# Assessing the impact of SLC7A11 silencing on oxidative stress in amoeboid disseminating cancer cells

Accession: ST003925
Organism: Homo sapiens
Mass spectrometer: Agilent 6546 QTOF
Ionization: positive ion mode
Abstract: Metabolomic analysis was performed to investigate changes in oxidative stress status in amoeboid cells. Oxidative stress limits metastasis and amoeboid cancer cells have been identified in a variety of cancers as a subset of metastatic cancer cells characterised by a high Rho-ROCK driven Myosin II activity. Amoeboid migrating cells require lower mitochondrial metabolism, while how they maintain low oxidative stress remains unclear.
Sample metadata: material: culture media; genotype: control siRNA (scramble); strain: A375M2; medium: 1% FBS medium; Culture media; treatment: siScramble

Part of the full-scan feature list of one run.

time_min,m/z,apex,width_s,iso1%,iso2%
6.85,300.165,4.7e6,5,15,2
6.85,195.111,5.2e5,5,12,-
6.85,303.104,1.5e5,10,17,2
6.85,241.116,1.2e5,5,11,2
6.85,130.096,7.5e4,5,-,-
6.85,283.137,5.1e4,9,16,-
6.85,237.132,4.4e4,8,16,-
6.85,322.146,3.8e4,4,15,-
6.90,346.010,9.6e4,17,10,3
6.91,132.101,2.4e5,12,7,-
6.91,301.141,9.8e4,8,15,-
6.91,432.235,7.2e4,7,23,5
6.91,154.083,5.1e4,5,9,-
6.93,279.093,3.3e5,6,14,-
6.93,211.106,3.3e5,7,14,1
6.93,193.096,6.2e4,6,13,-
6.95,257.111,1.7e5,7,14,-
6.96,165.053,3.3e5,5,12,1
6.96,182.080,2.6e5,5,11,-
6.96,323.130,7.3e4,7,16,-
6.96,204.062,6.7e4,6,15,-
6.96,105.044,5.5e4,5,9,-
6.98,136.075,1.1e6,5,9,-
6.98,123.043,6.9e5,5,8,1
6.98,119.048,3.3e5,5,10,-
6.98,147.043,1.4e5,5,10,-
6.98,121.064,7.4e4,5,-,-
6.98,107.048,5.7e4,5,-,-
6.98,118.064,4.4e4,5,-,-
6.98,103.053,3.9e4,5,-,-
6.98,395.989,3.7e4,5,10,-
7.00,366.076,2.3e5,6,17,12
7.00,388.058,1.6e5,6,16,11
7.00,245.057,5.3e4,6,10,-
7.00,276.142,4.7e4,18,16,-
7.00,328.098,4.6e4,7,16,-
7.05,294.104,2.3e6,6,14,2
7.05,209.091,1.2e6,6,11,-
7.05,198.086,8.8e5,5,9,-
7.05,255.096,7.5e5,6,12,-
7.05,272.122,5.2e5,6,13,2
7.05,130.049,3.5e5,6,6,-
7.05,138.065,3.4e5,5,8,1
7.05,126.054,3.1e5,7,7,-
7.05,226.117,2.7e5,6,15,2
7.05,156.064,1.5e5,6,11,-
7.05,180.075,9.8e4,5,10,-
7.05,565.218,6.6e4,5,27,-
7.05,486.032,5.1e4,6,17,-
7.05,277.078,3.9e4,8,16,-
7.05,310.075,3.8e4,7,18,10
7.06,156.075,8.1e4,9,-,-
7.06,316.086,7.4e4,6,12,-
7.06,314.180,5.7e4,7,15,-
7.06,110.059,5.4e4,7,9,-
7.10,552.139,4.2e4,7,26,-
7.11,281.123,1.9e6,7,15,2
7.11,109.062,1.4e5,7,-,-
7.11,239.101,5.5e4,7,15,-
7.11,162.065,4.8e4,7,10,-
7.13,235.117,1.3e6,7,13,1
7.13,211.106,3.6e5,8,12,1
7.13,303.104,1.6e5,6,16,3
7.13,257.111,1.5e5,8,17,-
7.13,110.070,1.3e5,7,6,-
7.13,193.096,7.5e4,8,12,-
7.13,317.120,4.5e4,6,16,-
7.15,295.138,7.1e5,6,15,2
7.15,249.133,2.3e5,6,15,-
7.15,279.093,1.5e5,9,14,4
7.18,366.076,7.4e5,5,15,9
7.18,388.058,2.9e5,6,16,11
7.18,245.057,1.3e5,5,11,4
7.18,199.052,7.8e4,5,10,-
7.18,579.985,3.8e4,5,26,16
7.21,218.137,3.7e5,5,14,2
7.21,159.064,5.5e4,6,9,-
7.23,267.093,1.0e6,7,11,2
7.23,289.075,8.9e4,6,12,-
7.23,220.933,5.1e4,8,-,-
7.23,370.126,5.0e4,6,13,-
7.23,301.141,3.7e4,5,16,-
7.25,245.111,4.9e5,14,13,3
7.25,198.951,6.9e4,29,-,-
7.25,459.021,6.7e4,8,15,-
7.28,328.196,2.6e5,7,17,4
7.28,130.064,4.3e4,6,11,-
7.30,227.101,2.2e5,20,14,-
7.30,295.088,1.2e5,5,13,-
7.30,269.055,8.3e4,8,14,-
7.31,126.054,2.9e5,17,8,-
7.31,209.090,2.7e5,6,14,-
7.31,366.076,2.2e5,5,18,11
7.31,184.041,1.5e5,6,11,-
7.31,255.096,1.4e5,6,15,-
7.31,299.119,1.1e5,6,13,-
7.31,273.106,8.3e4,6,14,-
7.31,130.049,6.8e4,7,9,46
7.31,156.064,4.6e4,6,-,-
7.31,245.057,4.4e4,5,-,-
7.33,195.111,2.4e6,13,12,-
7.33,241.117,5.1e5,13,13,2
7.33,197.127,7.7e4,5,11,-
7.38,183.111,6.0e4,6,10,-
7.40,199.106,1.1e6,21,10,-
7.40,181.096,6.3e5,5,10,1
7.40,100.075,2.7e5,21,8,-
7.40,171.111,1.5e5,21,9,-
7.41,218.137,1.4e5,6,13,-
7.41,204.038,1.1e5,7,7,-
7.41,313.080,5.5e4,10,16,6
7.45,503.208,4.0e4,11,29,-
7.46,263.098,2.0e6,14,13,2
7.46,202.052,1.3e5,8,-,-
7.48,230.046,8.7e5,8,10,4
7.48,247.073,5.2e5,8,12,5
7.48,201.068,4.3e5,9,10,6
7.48,158.026,3.0e5,9,8,5
7.48,209.090,2.6e5,6,13,2
7.48,295.088,1.6e5,6,15,-
7.48,212.036,1.5e5,8,13,6
7.48,113.005,1.3e5,7,6,5
7.48,255.095,9.6e4,6,15,-
7.48,273.106,8.8e4,6,14,7
7.48,128.069,6.6e4,19,-,-
7.50,376.145,7.8e5,7,19,3
7.50,354.163,3.3e5,7,21,3
7.50,265.090,6.5e4,5,14,-
7.50,232.076,4.5e4,5,26,-
7.50,729.301,4.3e4,5,36,14
7.50,460.982,3.8e4,14,14,8
7.51,322.135,1.8e5,5,19,3
7.55,265.127,1.1e5,5,14,3
7.55,209.127,1.0e5,5,17,-
7.55,162.053,3.7e4,7,-,-
7.56,122.095,4.4e4,6,11,-
7.60,160.074,1.1e6,5,12,1
7.60,130.064,2.0e5,5,11,-
7.60,132.080,7.8e4,5,11,-
7.60,279.089,7.7e4,5,14,6
7.60,143.072,5.4e4,5,12,-
7.60,115.053,4.0e4,5,13,-
7.61,257.055,7.5e4,14,-,-
7.63,328.098,3.0e5,6,15,3
7.63,276.142,1.1e5,5,17,-
7.63,247.127,4.3e4,5,14,-
7.63,295.088,4.0e4,5,-,-
7.68,214.916,1.5e5,33,-,-
7.68,158.959,6.9e4,32,-,-
7.70,390.879,4.5e4,34,-,-
7.71,196.906,1.1e5,32,-,-
7.73,397.206,1.1e6,6,21,3
7.73,209.127,2.7e5,7,13,2
7.73,120.043,7.7e4,5,8,-
7.73,295.124,6.3e4,9,15,-
7.75,419.187,2.7e5,6,23,4
7.75,118.920,6.7e4,32,-,-
7.75,176.970,5.0e4,20,-,-
7.80,552.139,1.5e5,5,25,12
7.80,277.077,3.8e4,31,-,-
7.81,263.098,5.4e5,6,14,2
7.81,241.116,3.8e5,9,15,1
7.81,264.143,1.8e5,4,15,-
7.81,273.057,4.6e4,8,-,-
7.81,310.126,4.1e4,9,-,-
7.83,195.111,1.6e6,9,10,1
7.86,379.994,9.8e4,11,14,-
7.86,137.045,5.9e4,8,-,-
7.86,204.032,4.0e4,11,12,15
7.88,120.080,1.3e7,12,11,-
7.88,103.053,4.3e6,12,10,-
7.88,107.048,8.8e5,12,8,-
7.88,105.044,6.9e5,12,7,-
7.88,188.067,3.3e5,8,10,-
7.88,131.048,2.9e5,12,12,-
7.88,119.072,1.8e5,12,-,-
7.88,105.069,1.5e5,12,-,-
7.88,102.045,1.4e5,12,-,-
7.88,369.109,1.1e5,10,21,-
7.88,121.064,9.7e4,12,-,-
7.88,210.048,7.7e4,10,12,-
7.88,534.187,7.1e4,9,29,8
7.90,166.085,7.3e5,10,10,1
7.90,118.064,1.3e5,12,-,-
7.90,149.058,8.7e4,12,13,-
7.90,204.040,5.1e4,9,13,12
7.93,552.138,7.6e4,5,22,-
7.93,574.120,4.6e4,6,21,14
7.96,120.210,3.7e4,11,-,-
7.98,423.140,6.9e4,5,26,-
8.00,242.098,3.9e6,6,11,2
8.00,220.116,1.3e6,5,10,1
8.00,461.207,3.1e5,5,22,5
8.00,202.106,2.4e5,6,12,2
8.00,184.095,1.7e5,6,10,-
8.00,264.080,1.1e5,6,10,-
8.00,477.172,7.0e4,5,20,-
8.00,483.188,5.5e4,4,23,-
8.00,124.074,5.0e4,6,11,-
8.01,434.025,8.4e4,9,13,5
8.10,211.142,1.6e5,6,14,-
8.11,376.145,4.3e4,10,24,-
8.13,269.054,8.1e4,5,13,5
8.16,302.194,1.0e5,7,19,3
8.18,354.163,6.3e4,11,20,4
8.18,195.111,5.7e4,14,-,-
8.21,259.106,2.8e5,9,17,2
8.23,295.127,1.2e6,9,16,2
8.23,277.116,3.3e5,9,18,-
8.23,317.110,7.9e4,5,22,-
8.25,433.135,3.1e5,7,22,7
8.25,455.117,7.0e4,7,22,5
8.25,304.094,5.3e4,7,14,7
8.30,390.879,4.5e4,42,-,-
8.33,232.153,5.0e5,14,13,2
8.33,173.079,8.2e4,14,14,-
8.36,176.970,5.0e4,41,-,-
8.38,118.920,7.7e4,41,-,-
8.38,236.898,3.9e4,42,-,-
8.40,261.129,1.1e5,8,15,3
8.41,327.153,6.4e4,7,20,4
8.45,100.111,4.7e4,10,8,-
8.48,295.092,1.1e6,6,15,2
8.48,442.144,3.1e5,6,23,4
8.48,464.126,2.5e5,6,24,4
8.48,176.055,1.0e5,6,-,-
8.48,120.043,7.1e4,6,12,-
8.48,883.280,5.9e4,5,44,15
8.48,148.050,4.8e4,8,-,-
8.48,656.053,3.9e4,6,27,7
8.48,480.093,3.9e4,5,18,8
8.51,209.127,3.9e4,6,16,-
8.53,277.077,5.2e4,35,-,-
8.58,158.959,6.7e4,41,-,-
8.63,295.127,3.6e5,4,17,3
8.63,214.916,1.5e5,42,-,-
8.63,196.906,1.2e5,41,-,-
8.63,152.069,1.0e5,4,12,-
8.63,134.059,4.8e4,4,-,-
8.65,184.074,4.4e4,5,18,-
8.65,202.085,3.7e4,5,-,-
8.73,242.032,3.3e5,10,11,2
8.73,226.054,1.3e5,8,19,15
8.73,393.971,7.7e4,6,11,-
8.73,284.008,4.4e4,5,-,-
8.75,180.062,5.9e6,8,8,1
8.75,371.989,2.2e5,9,13,4
8.75,196.027,1.8e5,8,9,1
8.75,124.990,1.1e5,8,8,-
8.75,399.104,9.1e4,8,-,-
8.75,112.038,6.7e4,8,-,-
8.75,356.012,4.5e4,8,26,22
8.76,177.053,1.5e5,7,20,-
8.76,305.155,8.1e4,6,15,4
8.76,249.059,4.4e4,9,13,-
8.76,353.979,4.1e4,10,12,-
8.78,113.022,1.3e6,10,6,1
8.78,408.167,4.8e5,5,-,-
8.80,126.054,2.4e6,10,7,1
8.80,188.100,1.7e5,6,-,-
8.81,205.096,1.3e6,6,12,1
8.81,158.080,4.4e5,7,-,-
8.81,400.115,1.0e5,6,24,5
8.81,409.182,9.9e4,6,30,5
8.81,227.077,7.5e4,6,12,-
8.81,141.056,4.7e4,7,-,-
8.83,188.069,5.8e6,7,12,1
8.83,146.059,1.6e6,7,10,1
8.83,144.080,1.0e6,7,13,-
8.83,118.064,1.0e6,7,9,-
8.83,132.080,6.3e5,7,10,1
8.83,159.090,6.3e5,7,11,1
8.83,143.072,6.2e5,7,-,-
8.83,115.053,4.3e5,7,13,-
8.83,117.056,4.0e5,7,-,-
8.83,170.059,3.8e5,7,13,1
8.83,142.064,3.1e5,7,-,-
8.83,130.064,2.5e5,7,13,1
8.83,117.069,9.3e4,7,-,-
8.83,160.074,7.0e4,7,12,-
8.83,116.048,5.3e4,7,-,-
8.88,406.169,1.8e5,7,24,-
8.96,197.127,1.1e7,8,13,1
8.96,243.132,8.4e5,8,12,2
8.96,287.096,3.4e5,6,13,2
8.96,457.041,8.4e4,8,15,4
8.96,169.132,7.7e4,7,10,-
8.96,215.137,7.3e4,8,13,-
8.96,155.117,7.0e4,8,13,-
8.96,143.080,6.8e4,8,-,-
8.96,281.079,5.4e4,8,13,-
8.96,523.204,4.8e4,6,25,-
8.98,265.113,2.4e5,8,14,2
9.05,118.920,6.1e4,15,-,-
9.06,349.180,9.3e4,6,18,5
9.08,127.038,6.6e4,6,7,-
9.13,188.028,4.1e5,7,8,1
9.13,138.022,2.1e5,8,8,-
9.13,221.112,1.3e5,7,24,15
9.13,144.064,1.3e5,8,7,-
9.13,357.974,1.1e5,7,9,3
9.13,379.955,7.2e4,7,10,-
9.13,237.089,6.8e4,6,12,-
9.13,353.067,6.2e4,6,16,-
9.13,347.050,4.2e4,7,15,-
9.15,126.054,2.5e6,9,8,1
9.15,166.046,7.8e5,8,7,2
9.15,325.068,4.1e5,5,15,3
9.15,309.091,1.5e5,6,28,19
9.15,182.011,7.8e4,9,7,-
9.15,220.933,5.7e4,9,-,-
9.15,122.044,3.7e4,9,-,-
9.20,249.155,5.0e4,11,17,-
9.23,345.103,4.7e4,9,20,-
9.25,180.062,1.4e5,7,9,-
9.26,261.121,1.8e6,8,17,2
9.26,307.127,8.7e5,9,17,3
9.26,135.067,4.9e5,8,10,1
9.26,329.108,3.0e5,7,18,2
9.26,165.053,1.7e5,8,-,-
9.26,107.048,1.2e5,8,-,-
9.26,123.043,1.2e5,8,8,-
9.26,119.048,5.4e4,8,13,8
9.26,134.059,5.3e4,8,-,-
9.26,521.036,5.1e4,9,22,6
9.28,311.155,7.1e4,4,17,-
9.30,408.167,7.5e4,7,23,8
9.33,393.206,1.1e5,6,20,4
9.35,188.028,1.9e5,6,8,-
9.35,138.022,1.3e5,6,5,-
9.35,325.068,8.8e4,5,15,-
9.35,144.064,6.1e4,8,-,-
9.35,182.011,4.6e4,6,8,-
9.35,221.112,3.7e4,5,-,-
9.36,357.974,5.8e4,6,8,-
9.45,246.168,2.4e5,5,14,2
9.45,377.143,2.2e5,5,22,3
9.45,399.124,1.2e5,5,19,4
9.46,329.108,1.4e6,9,17,3
9.48,311.155,4.6e4,5,-,-
9.50,261.121,2.1e6,9,17,2
9.50,307.127,6.5e5,9,16,3
9.50,135.067,5.8e5,9,10,1
9.50,107.048,1.3e5,9,-,-
9.50,165.053,1.1e5,9,-,-
9.50,123.043,8.0e4,9,8,-
9.50,119.048,3.8e4,9,-,-
9.51,134.059,6.7e4,9,-,-
9.51,521.035,5.1e4,9,18,5
9.51,372.120,4.3e4,6,20,-
9.53,351.090,7.8e4,8,19,-
9.55,197.127,9.3e6,8,12,1
9.55,265.114,1.1e6,8,12,2
9.55,169.132,5.4e4,7,9,-
9.55,143.080,4.3e4,8,-,-
9.56,287.096,3.7e5,6,13,2
9.56,243.132,3.3e5,8,14,2
9.56,437.232,9.9e4,5,23,5
9.56,155.117,5.9e4,7,12,-
9.56,457.041,4.6e4,7,18,-
9.56,793.325,4.4e4,4,44,10
9.56,281.079,3.8e4,7,16,-
9.60,181.096,1.2e6,7,11,1
9.60,229.099,8.6e5,7,12,5
9.60,275.104,4.0e5,7,14,6
9.60,133.031,9.9e4,7,6,6
9.60,297.085,8.4e4,6,17,7
9.60,319.067,6.6e4,6,15,7
9.60,227.101,3.9e4,7,15,-
9.61,311.155,6.4e4,5,17,-
9.63,362.239,1.3e5,6,19,3
9.63,240.121,5.6e4,5,15,-
9.68,158.959,6.0e4,32,-,-
9.68,176.970,4.3e4,31,-,-
9.70,118.920,7.3e4,32,-,-
9.73,196.906,1.0e5,56,-,-
9.75,246.168,1.3e5,5,14,-
9.75,481.258,9.1e4,5,26,7
9.75,491.123,4.9e4,10,21,12
9.75,174.184,4.6e4,5,-,-
9.80,299.065,6.9e4,6,11,6
9.83,214.916,1.4e5,56,-,-
9.86,236.898,3.8e4,26,-,-
9.93,525.284,6.9e4,6,29,8
9.95,491.123,9.6e4,10,23,13
9.96,175.033,7.3e4,11,10,-
10.01,481.208,3.2e5,6,28,8
10.01,335.103,6.4e4,8,22,7
10.01,503.190,5.8e4,6,27,10
10.01,160.041,4.8e4,6,-,-
10.03,297.086,9.3e5,7,14,6
10.03,275.104,2.9e5,7,14,6
10.03,489.013,3.9e4,7,14,-
10.05,181.096,1.4e6,7,10,1
10.05,229.099,1.1e6,7,12,5
10.05,319.067,1.2e5,8,16,6
10.05,133.031,6.7e4,7,10,6
10.05,105.032,5.2e4,12,15,-
10.08,569.310,6.3e4,5,24,7
10.10,475.322,8.2e4,5,31,-
